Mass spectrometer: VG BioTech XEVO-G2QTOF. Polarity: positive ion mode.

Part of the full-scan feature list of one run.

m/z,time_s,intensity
241.152,119,4.6e2
130.966,120,3.1e2
182.984,120,3.0e2
241.157,121,3.3e2
229.156,121,4.1e2
110.021,121,3.0e2
158.005,121,4.1e2
241.154,121,3.1e2
130.966,122,4.1e2
229.153,123,4.4e2
113.965,123,2.7e2
195.069,123,5.0e2
153.038,123,2.8e2
291.083,125,6.3e2
306.039,125,5.5e2
145.051,125,3.6e2
203.081,125,3.1e2
127.038,125,3.0e2
158.004,125,3.1e2
163.061,125,4.4e2
124.042,126,3.5e2
308.102,126,3.5e2
145.049,126,3.8e2
303.086,126,2.8e2
241.154,126,2.8e2
307.104,126,4.7e2
308.098,126,3.6e2
158.002,126,3.5e2
146.060,127,6.2e2
141.959,128,4.7e2
308.089,128,3.3e2
111.020,128,3.4e2
286.135,129,4.2e2
128.951,129,2.9e2
175.122,129,2.6e2
130.969,129,3.2e2
144.065,129,4.5e2
186.958,130,5.7e2
110.019,130,4.7e2
128.950,131,3.2e2
110.019,131,3.1e2
158.002,131,4.1e2
279.093,131,2.8e2
180.066,131,5.6e2
271.074,131,3.5e2
171.150,132,2.9e2
227.071,132,3.4e2
192.066,132,6.1e2
227.076,132,3.8e2
111.020,133,3.6e2
211.079,133,5.2e2
145.050,133,2.8e2
186.954,134,3.6e2
129.036,134,4.1e2
129.040,135,3.4e2
141.960,135,4.7e2
158.003,135,3.6e2
111.019,135,3.1e2
130.966,136,3.7e2
261.076,136,4.3e2
433.121,136,3.8e2
486.158,136,4.3e2
139.039,136,6.2e2
433.113,137,6.2e2
182.983,137,2.9e2
507.089,137,2.8e2
433.115,137,2.8e2
291.084,138,5.3e2
306.041,138,4.2e2
141.957,139,2.7e2
236.133,139,2.8e2
127.038,139,2.8e2
141.959,140,3.3e2
128.952,140,3.0e2
110.022,140,2.8e2
358.088,140,5.5e2
111.018,140,3.0e2
186.952,140,4.0e2
455.171,141,2.8e2
103.053,141,2.9e2
190.085,141,2.7e2
110.019,141,4.3e2
158.006,141,3.0e2
342.112,142,2.7e2
385.110,143,2.7e2
171.148,143,3.0e2
384.114,143,5.4e2
141.959,144,4.5e2
112.075,144,4.8e2
111.019,144,4.3e2
140.070,144,3.9e2
359.097,145,2.7e2
196.065,145,2.6e2
130.966,145,4.7e2
162.055,145,3.7e2
140.069,145,3.1e2
320.132,145,4.5e2
161.064,145,3.8e2
167.093,145,2.7e2
111.022,146,2.6e2
178.089,146,4.0e2
312.132,146,3.7e2
227.102,146,2.7e2
194.084,147,3.1e2
162.056,147,3.4e2
342.119,147,3.3e2
186.952,147,4.6e2
279.095,147,3.2e2
358.088,148,5.5e2
130.966,148,5.4e2
365.196,148,4.0e2
312.136,148,3.3e2
109.029,148,2.8e2
333.056,149,3.3e2
202.107,149,3.0e2
158.003,150,3.8e2
159.967,151,2.8e2
128.950,151,3.0e2
319.128,151,3.0e2
182.984,152,2.8e2
225.078,152,5.5e2
319.129,152,5.2e2
182.985,153,2.9e2
111.020,153,3.3e2
141.957,153,4.3e2
125.022,154,2.8e2
158.082,154,5.1e2
111.019,154,3.8e2
110.019,154,4.7e2
199.060,155,3.9e2
141.959,155,3.7e2
186.951,155,2.7e2
110.017,156,2.7e2
158.002,156,4.1e2
169.977,158,2.7e2
141.959,159,4.0e2
238.091,159,3.1e2
128.949,159,2.7e2
110.020,161,4.4e2
147.044,161,3.3e2
207.066,162,4.3e2
111.018,162,3.2e2
284.993,163,3.3e2
277.071,164,2.6e2
158.003,164,4.5e2
111.020,164,5.0e2
340.108,165,4.8e2
340.113,165,4.4e2
321.094,165,6.0e2
186.958,165,5.5e2
321.100,165,5.2e2
141.958,166,5.3e2
392.152,167,3.0e2
141.959,167,5.4e2
158.002,167,3.0e2
111.019,168,5.0e2
130.966,169,4.4e2
158.002,169,4.0e2
413.140,170,3.5e2
158.008,170,2.8e2
529.229,170,2.8e2
111.021,170,2.8e2
132.047,170,5.9e2
117.089,170,2.9e2
529.240,170,2.9e2
146.058,171,3.8e2
181.054,171,3.7e2
546.199,171,3.3e2
324.100,171,5.9e2
536.126,171,4.3e2
163.041,171,2.6e2
344.095,171,4.4e2
380.065,171,2.9e2
475.974,171,3.4e2
325.093,171,2.7e2
475.983,171,5.5e2
344.104,171,5.9e2
307.166,171,3.0e2
182.047,172,5.7e2
763.157,172,2.8e2
474.974,172,3.8e2
181.054,172,5.9e2
155.033,172,5.2e2
171.148,172,2.9e2
343.102,172,4.9e2
196.047,172,2.8e2
344.101,172,4.7e2
325.094,173,2.8e2
358.097,173,3.1e2
380.065,173,2.7e2
339.110,174,3.4e2
829.207,174,3.0e2
191.033,174,5.4e2
342.099,174,4.8e2
339.107,174,4.5e2
205.095,174,2.8e2
186.956,175,5.2e2
141.957,175,3.1e2
141.960,175,3.5e2
158.002,175,2.9e2
110.019,176,5.6e2
159.964,178,3.2e2
128.950,178,2.9e2
949.262,178,3.9e2
346.149,178,2.8e2
179.112,178,3.7e2
283.177,178,3.3e2
141.958,179,3.9e2
179.109,179,3.3e2
321.138,179,2.8e2
130.966,179,4.8e2
141.956,180,3.1e2
949.276,180,3.6e2
158.002,180,5.5e2
110.019,180,4.9e2
182.984,180,2.8e2
111.020,180,4.6e2
404.148,181,2.8e2
425.091,181,3.0e2
404.155,182,4.0e2
467.071,182,4.4e2
452.120,182,4.1e2
185.123,182,3.7e2
234.098,182,3.0e2
548.030,182,3.2e2
548.038,182,4.0e2
184.114,182,5.7e2
381.139,183,4.6e2
416.158,183,5.4e2
467.077,183,4.2e2
494.117,183,2.7e2
279.091,183,2.9e2
204.121,183,2.8e2
862.225,183,3.4e2
817.167,184,4.0e2
277.168,184,4.4e2
189.048,184,3.7e2
502.988,184,3.7e2
498.178,184,3.0e2
186.957,184,3.9e2
407.073,184,3.4e2
422.020,184,5.7e2
407.060,184,4.0e2
131.069,184,3.5e2
235.076,184,3.2e2
817.180,184,4.8e2
189.044,184,3.8e2
130.965,184,2.6e2
502.981,184,3.7e2
611.146,186,4.3e2
158.004,186,3.5e2
370.115,186,3.8e2
612.160,186,3.1e2
277.170,187,2.8e2
414.157,187,4.5e2
186.952,187,3.3e2
111.020,188,4.5e2
130.967,188,5.1e2
111.017,188,4.2e2
202.127,188,2.8e2
1137.301,189,3.2e2
130.966,190,5.0e2
141.958,190,2.9e2
1155.304,190,2.7e2
169.978,190,2.9e2
353.136,190,4.5e2
182.986,191,3.5e2
1138.293,191,3.9e2
130.968,191,4.5e2
207.067,191,5.2e2
128.950,191,2.8e2
110.020,191,5.5e2
158.005,191,3.5e2
141.960,191,2.9e2
111.022,192,3.5e2
111.019,192,4.7e2
1139.313,193,2.8e2
130.968,193,4.2e2
1139.295,193,3.1e2
158.003,193,4.7e2
111.022,193,4.1e2
279.092,194,2.7e2
182.985,194,2.8e2
1139.312,194,4.0e2
369.114,194,3.7e2
596.176,195,4.8e2
440.149,195,5.9e2
434.126,195,3.0e2
597.175,195,2.8e2
1138.317,195,3.3e2
434.118,196,5.3e2
1138.285,196,2.9e2
596.172,196,5.7e2
422.138,196,4.2e2
1137.311,197,4.8e2
111.020,197,5.8e2
130.966,198,4.8e2
158.003,198,4.0e2
112.018,198,3.0e2
110.020,199,5.5e2
128.951,199,3.0e2
364.122,199,3.1e2
385.052,199,3.5e2
158.004,200,4.0e2
364.128,200,3.7e2
182.985,200,4.3e2
773.215,200,3.4e2
158.001,200,3.1e2
141.957,201,5.4e2
158.005,201,2.9e2
156.964,201,2.6e2
110.018,201,2.9e2
779.254,201,2.9e2
176.041,202,3.1e2
426.090,202,4.2e2
433.193,202,3.4e2
607.155,202,5.4e2
608.155,202,4.8e2
325.113,202,3.3e2
369.116,202,3.0e2
826.165,202,2.9e2
182.987,202,4.9e2
665.112,202,3.8e2
790.272,202,4.4e2
665.120,202,4.3e2
415.094,202,3.5e2
414.087,202,3.0e2
795.232,202,2.7e2
607.145,202,5.7e2
827.171,202,4.3e2
112.018,202,2.9e2
811.208,203,5.1e2
608.652,203,2.8e2
487.051,203,3.1e2
325.119,203,2.7e2
308.111,204,4.1e2
409.118,204,2.9e2
186.958,204,4.6e2
111.021,204,4.9e2
226.076,204,3.7e2
539.190,204,2.7e2
1257.354,204,5.8e2
141.959,204,5.0e2
128.950,204,3.2e2
419.702,205,3.9e2
207.143,205,3.8e2
225.151,205,2.9e2
175.036,205,2.8e2
158.003,205,3.8e2
189.129,205,3.7e2
194.065,205,3.3e2
1257.339,205,6.2e2
189.126,205,6.2e2
111.019,206,4.7e2
356.116,206,3.2e2
194.069,206,4.7e2
356.120,206,3.3e2
182.066,206,5.8e2
443.093,206,2.8e2
208.068,206,4.7e2
123.117,206,3.3e2
179.069,206,3.2e2
217.106,206,3.0e2
226.080,206,2.7e2
182.064,206,4.7e2
613.169,206,3.1e2
1258.355,206,3.5e2
194.130,207,3.5e2
355.181,207,4.4e2
227.166,207,2.6e2
355.118,207,3.8e2
141.959,207,3.5e2
355.122,207,5.7e2
158.003,207,4.3e2
450.108,207,3.0e2
128.950,207,2.9e2
343.119,208,3.5e2
425.079,208,4.4e2
449.101,208,3.4e2
440.040,208,3.7e2
110.022,208,4.3e2
432.185,208,4.1e2
182.986,209,3.2e2
425.086,209,5.8e2
843.328,209,2.7e2
224.066,209,3.8e2
386.120,209,3.7e2
130.966,209,3.6e2
226.083,209,2.9e2
175.040,209,2.7e2
404.151,210,4.3e2
440.038,210,4.1e2
401.130,210,3.6e2
112.017,210,2.9e2
238.074,210,4.7e2
177.076,210,2.9e2
219.061,210,3.0e2
177.054,210,3.6e2
343.122,210,3.3e2
177.081,210,3.0e2
